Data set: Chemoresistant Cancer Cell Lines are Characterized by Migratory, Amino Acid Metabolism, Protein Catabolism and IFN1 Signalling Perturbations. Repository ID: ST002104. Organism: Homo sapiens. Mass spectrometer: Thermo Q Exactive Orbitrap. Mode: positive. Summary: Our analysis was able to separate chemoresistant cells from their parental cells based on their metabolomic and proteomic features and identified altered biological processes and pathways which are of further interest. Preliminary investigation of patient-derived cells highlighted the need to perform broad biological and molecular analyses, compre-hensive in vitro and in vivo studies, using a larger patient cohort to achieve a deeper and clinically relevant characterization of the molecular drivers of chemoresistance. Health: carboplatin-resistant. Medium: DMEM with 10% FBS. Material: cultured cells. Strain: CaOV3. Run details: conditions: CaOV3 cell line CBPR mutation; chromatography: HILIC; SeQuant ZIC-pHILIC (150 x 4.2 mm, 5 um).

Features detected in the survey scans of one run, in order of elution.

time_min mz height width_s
3.23 726.5418 1.2e6 11
3.24 833.5879 4.9e6 19
3.24 754.5350 4.0e6 18
3.24 776.5761 3.6e6 16
3.24 87.1759 3.1e6 5
3.24 802.5944 2.0e6 11
3.24 354.3364 1.5e6 10
3.24 86.9515 1.3e6 5
3.24 576.4110 1.2e6 6
3.24 189.6405 8.9e5 5
3.27 838.6292 4.9e6 23
3.27 772.5809 3.9e6 11
3.27 766.5741 3.6e6 26
3.27 746.5582 3.3e6 6
3.27 688.5247 1.7e6 18
3.27 468.3904 1.3e6 7
3.27 90.0663 1.2e6 14
3.27 664.5218 1.2e6 6
3.27 620.4366 1.1e6 8
3.29 678.5035 5.4e6 21
3.29 771.6132 5.2e6 45
3.29 703.5108 2.6e6 7
3.29 724.5269 2.2e6 20
3.29 743.5797 2.1e6 27
3.29 740.5582 1.2e6 9
3.29 189.8917 8.9e5 9
3.30 87.1760 3.0e6 8
3.30 316.2847 2.3e6 21
3.30 712.5869 2.3e6 25
3.30 774.5565 2.0e6 15
3.30 777.5811 1.8e6 20
3.30 336.3263 1.5e6 44
3.30 733.4891 1.4e6 15
3.32 184.0744 1.3e6 28
3.32 455.3495 9.3e5 5
3.33 355.3683 1.6e6 29
3.33 87.6229 1.0e6 11
3.35 797.6236 3.6e6 29
3.35 450.3800 2.6e6 27
3.35 299.2581 2.5e6 18
